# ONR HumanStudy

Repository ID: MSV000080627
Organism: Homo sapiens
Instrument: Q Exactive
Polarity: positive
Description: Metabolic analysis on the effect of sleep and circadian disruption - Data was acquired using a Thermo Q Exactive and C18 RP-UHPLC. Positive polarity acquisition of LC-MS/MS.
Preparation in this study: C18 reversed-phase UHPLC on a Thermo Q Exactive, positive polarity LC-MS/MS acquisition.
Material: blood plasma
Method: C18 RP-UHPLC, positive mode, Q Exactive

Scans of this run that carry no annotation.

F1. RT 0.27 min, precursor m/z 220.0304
<peaks>
80.948 Th, 0.11
82.945 Th, 0.82
90.977 Th, 0.76
104.107 Th, 0.11
159.050 Th, 0.16
160.034 Th, 0.19
162.050 Th, 1.00
164.029 Th, 0.22
177.061 Th, 0.17
203.053 Th, 0.15
</peaks>

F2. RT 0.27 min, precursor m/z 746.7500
<peaks>
80.948 Th, 0.55
82.945 Th, 0.18
96.922 Th, 0.81
98.919 Th, 0.30
112.896 Th, 1.00
114.893 Th, 0.46
135.003 Th, 0.10
191.043 Th, 0.22
256.821 Th, 0.10
403.006 Th, 0.14
</peaks>

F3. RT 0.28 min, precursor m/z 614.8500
<peaks>
80.948 Th, 0.93
82.945 Th, 0.35
96.922 Th, 0.56
112.896 Th, 0.43
196.865 Th, 0.22
198.862 Th, 0.21
207.014 Th, 0.21
256.820 Th, 0.28
403.007 Th, 1.00
460.966 Th, 0.38
</peaks>

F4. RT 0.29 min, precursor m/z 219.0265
<peaks>
80.948 Th, 0.15
82.945 Th, 1.00
85.028 Th, 0.37
90.977 Th, 0.32
98.919 Th, 0.08
144.102 Th, 0.58
159.050 Th, 0.11
160.035 Th, 0.11
162.050 Th, 0.81
177.061 Th, 0.16
</peaks>

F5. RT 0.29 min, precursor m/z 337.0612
<peaks>
132.003 Th, 0.15
138.053 Th, 0.06
175.045 Th, 0.07
203.077 Th, 0.13
204.024 Th, 0.26
217.056 Th, 0.06
233.051 Th, 0.05
247.066 Th, 0.06
279.055 Th, 0.15
337.061 Th, 1.00
</peaks>

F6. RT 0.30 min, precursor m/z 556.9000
<peaks>
80.948 Th, 0.26
82.945 Th, 0.10
96.922 Th, 0.18
112.896 Th, 0.07
135.003 Th, 0.07
403.008 Th, 1.00
404.010 Th, 0.13
460.966 Th, 0.24
462.964 Th, 0.18
520.922 Th, 0.09
</peaks>

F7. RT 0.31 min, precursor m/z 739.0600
<peaks>
80.948 Th, 0.47
96.922 Th, 0.59
98.919 Th, 0.20
112.896 Th, 1.00
114.893 Th, 0.38
199.991 Th, 0.49
269.048 Th, 0.30
315.081 Th, 0.29
381.026 Th, 0.31
403.007 Th, 0.36
</peaks>

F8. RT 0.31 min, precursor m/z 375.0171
<peaks>
80.948 Th, 0.64
82.945 Th, 0.13
135.003 Th, 0.14
140.904 Th, 0.03
164.930 Th, 0.03
196.865 Th, 0.07
198.862 Th, 0.05
285.021 Th, 0.09
303.032 Th, 0.07
375.017 Th, 1.00
</peaks>

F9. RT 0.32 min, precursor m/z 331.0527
<peaks>
80.948 Th, 0.07
96.922 Th, 0.16
98.919 Th, 0.08
164.930 Th, 0.07
225.054 Th, 0.10
243.065 Th, 0.11
269.044 Th, 0.06
287.054 Th, 0.17
305.065 Th, 0.06
331.053 Th, 1.00
</peaks>

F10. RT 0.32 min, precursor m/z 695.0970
<peaks>
112.896 Th, 0.10
204.024 Th, 0.12
269.048 Th, 0.24
287.058 Th, 0.09
315.080 Th, 0.54
337.061 Th, 0.60
359.043 Th, 1.00
360.047 Th, 0.13
403.007 Th, 0.26
695.097 Th, 0.12
</peaks>

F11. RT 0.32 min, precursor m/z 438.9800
<peaks>
62.982 Th, 0.03
80.948 Th, 0.03
96.922 Th, 0.03
154.969 Th, 0.08
160.060 Th, 0.05
199.991 Th, 0.05
258.979 Th, 0.03
381.025 Th, 0.14
403.008 Th, 1.00
404.011 Th, 0.11
</peaks>

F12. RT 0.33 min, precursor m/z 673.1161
<peaks>
199.991 Th, 0.08
204.024 Th, 0.09
279.056 Th, 0.05
315.079 Th, 0.69
316.082 Th, 0.08
337.061 Th, 1.00
338.065 Th, 0.13
381.025 Th, 0.38
382.029 Th, 0.05
673.115 Th, 0.06
</peaks>

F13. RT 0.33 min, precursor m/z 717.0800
<peaks>
112.896 Th, 0.14
199.991 Th, 0.31
203.080 Th, 0.17
204.027 Th, 0.12
269.048 Th, 0.23
315.080 Th, 1.00
337.066 Th, 0.25
359.044 Th, 0.56
381.026 Th, 0.78
403.007 Th, 0.34
</peaks>

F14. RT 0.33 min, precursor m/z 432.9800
<peaks>
80.948 Th, 0.07
135.003 Th, 0.05
204.024 Th, 0.07
314.182 Th, 0.04
315.079 Th, 0.14
337.061 Th, 0.74
359.044 Th, 0.06
396.999 Th, 1.00
398.003 Th, 0.12
398.998 Th, 0.07
</peaks>

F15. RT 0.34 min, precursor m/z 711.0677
<peaks>
112.897 Th, 0.06
204.027 Th, 0.07
257.078 Th, 0.07
315.079 Th, 1.00
316.087 Th, 0.09
337.062 Th, 0.40
353.036 Th, 0.48
359.050 Th, 0.08
375.017 Th, 0.58
418.989 Th, 0.07
</peaks>

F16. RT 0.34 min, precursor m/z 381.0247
<peaks>
62.982 Th, 0.12
80.948 Th, 0.12
82.945 Th, 0.12
164.930 Th, 0.13
199.991 Th, 0.56
203.053 Th, 0.41
255.032 Th, 0.19
323.020 Th, 0.14
337.036 Th, 0.09
381.026 Th, 1.00
</peaks>

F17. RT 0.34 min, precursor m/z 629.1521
<peaks>
203.077 Th, 0.03
204.024 Th, 0.06
247.066 Th, 0.02
279.055 Th, 0.04
315.079 Th, 0.15
337.061 Th, 1.00
338.064 Th, 0.13
</peaks>

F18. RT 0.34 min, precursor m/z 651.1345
<peaks>
182.043 Th, 0.03
269.048 Th, 0.07
287.058 Th, 0.03
315.079 Th, 1.00
316.082 Th, 0.14
359.043 Th, 0.46
360.047 Th, 0.06
</peaks>

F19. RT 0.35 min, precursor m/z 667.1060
<peaks>
176.069 Th, 0.03
315.044 Th, 0.03
315.079 Th, 0.58
316.083 Th, 0.09
331.053 Th, 0.18
353.042 Th, 0.03
375.015 Th, 1.00
376.019 Th, 0.13
377.016 Th, 0.05
</peaks>

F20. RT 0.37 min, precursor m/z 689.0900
<peaks>
176.068 Th, 0.03
257.078 Th, 0.04
315.079 Th, 1.00
316.088 Th, 0.08
337.062 Th, 0.12
353.035 Th, 0.77
354.039 Th, 0.12
355.041 Th, 0.09
359.049 Th, 0.03
396.998 Th, 0.27
</peaks>

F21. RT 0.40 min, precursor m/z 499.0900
<peaks>
264.988 Th, 0.51
280.014 Th, 0.15
324.001 Th, 1.00
325.007 Th, 0.08
331.049 Th, 0.08
353.034 Th, 0.20
367.998 Th, 0.31
381.026 Th, 0.35
396.996 Th, 0.22
403.008 Th, 0.37
</peaks>

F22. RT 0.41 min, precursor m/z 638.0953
<peaks>
132.066 Th, 0.36
132.103 Th, 0.03
160.060 Th, 1.00
161.064 Th, 0.10
174.114 Th, 0.02
276.146 Th, 0.02
293.067 Th, 0.04
293.097 Th, 0.68
294.104 Th, 0.07
294.159 Th, 0.06
</peaks>

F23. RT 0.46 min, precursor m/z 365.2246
<peaks>
120.081 Th, 0.18
142.103 Th, 0.04
166.086 Th, 0.19
167.090 Th, 0.02
182.135 Th, 0.14
188.071 Th, 0.02
199.149 Th, 0.10
200.145 Th, 1.00
201.149 Th, 0.12
230.085 Th, 0.02
</peaks>

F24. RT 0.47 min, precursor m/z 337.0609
<peaks>
132.003 Th, 0.13
175.045 Th, 0.07
203.077 Th, 0.11
204.024 Th, 0.23
215.087 Th, 0.08
217.056 Th, 0.06
247.066 Th, 0.06
267.045 Th, 0.09
279.056 Th, 0.13
337.061 Th, 1.00
</peaks>

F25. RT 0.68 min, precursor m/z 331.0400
<peaks>
56.966 Th, 0.28
130.067 Th, 0.13
194.081 Th, 0.43
225.054 Th, 0.53
243.065 Th, 0.53
261.057 Th, 0.22
269.048 Th, 0.30
287.055 Th, 1.00
305.069 Th, 0.20
308.902 Th, 0.17
</peaks>

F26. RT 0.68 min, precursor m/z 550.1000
<peaks>
112.101 Th, 0.06
146.060 Th, 0.19
188.071 Th, 1.00
189.074 Th, 0.15
205.097 Th, 0.35
206.104 Th, 0.06
302.020 Th, 0.08
346.009 Th, 0.09
</peaks>

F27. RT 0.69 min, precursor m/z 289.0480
<peaks>
56.966 Th, 0.07
192.033 Th, 0.11
215.053 Th, 0.06
217.064 Th, 0.14
235.075 Th, 0.12
243.049 Th, 0.07
261.054 Th, 1.00
262.058 Th, 0.14
279.065 Th, 0.36
280.072 Th, 0.06
</peaks>

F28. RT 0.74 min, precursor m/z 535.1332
<peaks>
188.073 Th, 0.35
205.099 Th, 0.09
225.058 Th, 0.08
243.069 Th, 0.24
249.065 Th, 0.07
287.054 Th, 0.53
293.212 Th, 0.07
305.066 Th, 0.08
331.044 Th, 1.00
332.053 Th, 0.07
</peaks>

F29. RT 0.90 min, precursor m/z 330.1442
<peaks>
56.966 Th, 0.13
195.092 Th, 0.24
225.058 Th, 0.22
243.069 Th, 0.21
252.113 Th, 1.00
253.120 Th, 0.14
287.054 Th, 0.39
305.067 Th, 0.08
312.133 Th, 0.38
330.144 Th, 0.91
</peaks>

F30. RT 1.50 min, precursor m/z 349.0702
<peaks>
97.992 Th, 0.10
116.003 Th, 0.30
134.014 Th, 0.22
203.083 Th, 0.24
206.052 Th, 0.23
218.051 Th, 0.14
259.074 Th, 1.00
260.082 Th, 0.10
277.085 Th, 0.55
278.092 Th, 0.09
</peaks>

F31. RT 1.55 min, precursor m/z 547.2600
<peaks>
110.071 Th, 1.00
111.075 Th, 0.06
136.077 Th, 0.19
166.155 Th, 0.05
228.115 Th, 0.18
273.138 Th, 0.28
301.133 Th, 0.23
397.369 Th, 0.05
547.260 Th, 0.06
</peaks>

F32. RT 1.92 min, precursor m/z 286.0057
<peaks>
181.017 Th, 0.49
184.007 Th, 0.08
199.028 Th, 1.00
200.035 Th, 0.11
217.042 Th, 0.18
244.983 Th, 0.09
262.989 Th, 0.95
263.996 Th, 0.07
280.999 Th, 0.62
282.007 Th, 0.07
</peaks>

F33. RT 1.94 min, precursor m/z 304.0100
<peaks>
84.081 Th, 0.09
181.019 Th, 0.41
199.028 Th, 1.00
217.041 Th, 0.14
262.990 Th, 0.88
263.909 Th, 0.49
263.996 Th, 0.09
280.999 Th, 0.78
281.921 Th, 0.08
286.009 Th, 0.12
</peaks>

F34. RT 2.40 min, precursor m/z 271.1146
<peaks>
271.115 Th, 1.00
</peaks>

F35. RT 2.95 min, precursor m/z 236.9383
<peaks>
55.935 Th, 0.24
161.047 Th, 0.28
170.053 Th, 0.12
183.912 Th, 0.23
193.028 Th, 0.30
201.923 Th, 0.27
202.033 Th, 0.24
203.938 Th, 0.18
213.923 Th, 1.00
231.932 Th, 0.12
</peaks>

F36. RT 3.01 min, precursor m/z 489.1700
<peaks>
70.066 Th, 0.87
86.097 Th, 1.00
89.060 Th, 0.76
315.003 Th, 0.80
</peaks>

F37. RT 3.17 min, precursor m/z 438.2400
<peaks>
123.118 Th, 0.07
134.062 Th, 0.09
212.120 Th, 0.14
226.054 Th, 0.07
281.900 Th, 0.08
422.393 Th, 0.08
438.238 Th, 1.00
</peaks>

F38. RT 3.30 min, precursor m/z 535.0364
<peaks>
144.086 Th, 0.09
188.074 Th, 1.00
189.077 Th, 0.09
293.957 Th, 0.13
301.979 Th, 0.25
302.987 Th, 0.74
303.990 Th, 0.12
348.975 Th, 0.41
349.981 Th, 0.10
535.036 Th, 0.22
</peaks>

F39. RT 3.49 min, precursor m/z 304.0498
<peaks>
122.074 Th, 0.24
133.065 Th, 0.74
194.941 Th, 0.60
196.018 Th, 0.67
209.997 Th, 0.44
212.954 Th, 0.27
240.008 Th, 1.00
258.018 Th, 0.74
263.023 Th, 0.70
263.906 Th, 0.16
</peaks>

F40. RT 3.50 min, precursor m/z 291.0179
<peaks>
55.935 Th, 0.13
88.040 Th, 0.04
132.066 Th, 0.74
133.065 Th, 0.68
160.060 Th, 1.00
183.013 Th, 0.05
210.000 Th, 0.06
268.003 Th, 0.20
269.008 Th, 0.04
286.017 Th, 0.12
</peaks>

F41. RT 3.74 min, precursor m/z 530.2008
<peaks>
154.932 Th, 0.11
172.943 Th, 0.42
190.953 Th, 0.36
195.959 Th, 0.29
213.969 Th, 0.24
407.118 Th, 0.12
425.130 Th, 0.35
426.133 Th, 0.09
443.141 Th, 1.00
444.144 Th, 0.26
</peaks>

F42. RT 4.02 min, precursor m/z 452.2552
<peaks>
94.066 Th, 0.04
119.062 Th, 0.09
134.060 Th, 0.15
195.094 Th, 0.04
212.118 Th, 0.85
213.121 Th, 0.13
413.271 Th, 0.03
434.244 Th, 0.15
435.255 Th, 0.08
452.254 Th, 1.00
</peaks>

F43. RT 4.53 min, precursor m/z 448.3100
<peaks>
76.040 Th, 0.04
95.086 Th, 0.04
133.065 Th, 1.00
134.068 Th, 0.20
271.210 Th, 0.04
279.125 Th, 0.04
289.216 Th, 0.32
297.133 Th, 0.18
414.308 Th, 0.03
431.322 Th, 0.08
</peaks>

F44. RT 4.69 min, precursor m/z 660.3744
<peaks>
110.060 Th, 0.56
184.073 Th, 0.32
192.102 Th, 0.11
215.179 Th, 0.12
321.257 Th, 0.25
339.268 Th, 0.57
340.271 Th, 0.16
448.321 Th, 1.00
449.324 Th, 0.42
466.331 Th, 0.22
</peaks>

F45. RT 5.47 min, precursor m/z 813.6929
<peaks>
60.081 Th, 0.02
86.096 Th, 0.11
125.000 Th, 0.05
184.073 Th, 1.00
185.077 Th, 0.10
186.078 Th, 0.03
</peaks>

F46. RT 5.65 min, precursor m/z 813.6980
<peaks>
60.081 Th, 0.02
86.096 Th, 0.11
125.000 Th, 0.05
184.073 Th, 1.00
185.077 Th, 0.10
186.078 Th, 0.04
</peaks>

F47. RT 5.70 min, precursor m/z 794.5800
<peaks>
60.081 Th, 0.02
86.096 Th, 0.17
125.000 Th, 0.05
146.982 Th, 0.12
184.073 Th, 1.00
185.077 Th, 0.05
</peaks>

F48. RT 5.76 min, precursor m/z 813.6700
<peaks>
60.081 Th, 0.02
86.096 Th, 0.11
125.000 Th, 0.05
184.073 Th, 1.00
185.077 Th, 0.13
186.078 Th, 0.04
</peaks>

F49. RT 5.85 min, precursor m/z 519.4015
<peaks>
81.071 Th, 0.02
104.107 Th, 0.07
184.076 Th, 0.06
237.150 Th, 0.02
239.161 Th, 1.00
240.165 Th, 0.15
303.228 Th, 0.15
304.232 Th, 0.03
502.508 Th, 0.02
519.401 Th, 0.10
</peaks>

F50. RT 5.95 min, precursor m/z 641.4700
<peaks>
359.220 Th, 0.02
361.190 Th, 0.05
361.232 Th, 1.00
362.237 Th, 0.19
641.472 Th, 0.14
</peaks>

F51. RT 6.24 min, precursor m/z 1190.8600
<peaks>
86.096 Th, 0.72
146.982 Th, 0.98
184.073 Th, 1.00
300.885 Th, 0.05
301.172 Th, 0.05
497.968 Th, 0.07
558.844 Th, 0.06
635.917 Th, 0.05
853.612 Th, 0.06
1083.093 Th, 0.06
</peaks>

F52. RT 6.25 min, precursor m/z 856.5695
<peaks>
67.054 Th, 0.04
71.074 Th, 0.04
71.086 Th, 0.04
86.096 Th, 0.62
95.086 Th, 0.04
146.982 Th, 1.00
184.073 Th, 0.36
396.316 Th, 0.04
673.524 Th, 0.12
675.545 Th, 0.12
</peaks>

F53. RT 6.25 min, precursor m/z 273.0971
<peaks>
77.896 Th, 0.02
86.061 Th, 0.02
91.108 Th, 0.02
150.104 Th, 0.07
198.233 Th, 0.02
235.853 Th, 0.02
273.094 Th, 1.00
</peaks>

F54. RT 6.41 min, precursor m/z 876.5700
<peaks>
79.054 Th, 0.03
86.096 Th, 0.52
146.982 Th, 1.00
179.214 Th, 0.04
184.076 Th, 0.44
287.185 Th, 0.04
302.908 Th, 0.04
559.728 Th, 0.04
625.527 Th, 0.16
809.587 Th, 0.05
</peaks>

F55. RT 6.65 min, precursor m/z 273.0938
<peaks>
53.026 Th, 0.01
91.930 Th, 0.02
94.986 Th, 0.01
118.856 Th, 0.02
150.104 Th, 0.02
191.875 Th, 0.01
273.094 Th, 1.00
</peaks>

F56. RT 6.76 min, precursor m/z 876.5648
<peaks>
81.070 Th, 0.04
86.096 Th, 0.45
95.086 Th, 0.04
146.982 Th, 1.00
147.987 Th, 0.04
184.073 Th, 0.35
427.763 Th, 0.03
625.524 Th, 0.06
674.782 Th, 0.03
808.599 Th, 0.06
</peaks>

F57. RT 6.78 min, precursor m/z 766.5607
<peaks>
57.070 Th, 0.04
60.082 Th, 0.02
71.086 Th, 0.03
85.101 Th, 0.02
86.096 Th, 0.20
125.000 Th, 0.03
146.982 Th, 0.16
184.073 Th, 1.00
185.077 Th, 0.03
583.468 Th, 0.03
</peaks>

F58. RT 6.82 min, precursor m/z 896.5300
<peaks>
81.071 Th, 0.05
86.096 Th, 0.59
91.055 Th, 0.04
95.086 Th, 0.05
146.982 Th, 1.00
184.076 Th, 0.21
219.134 Th, 0.05
461.273 Th, 0.06
632.263 Th, 0.06
647.501 Th, 0.07
</peaks>

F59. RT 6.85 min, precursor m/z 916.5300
<peaks>
57.070 Th, 0.04
71.073 Th, 0.03
81.071 Th, 0.05
86.096 Th, 0.44
95.086 Th, 0.03
146.982 Th, 1.00
575.507 Th, 0.04
597.497 Th, 0.12
599.509 Th, 0.05
782.576 Th, 0.05
</peaks>

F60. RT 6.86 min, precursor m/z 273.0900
<peaks>
50.959 Th, 0.01
222.868 Th, 0.02
224.991 Th, 0.02
273.094 Th, 1.00
</peaks>
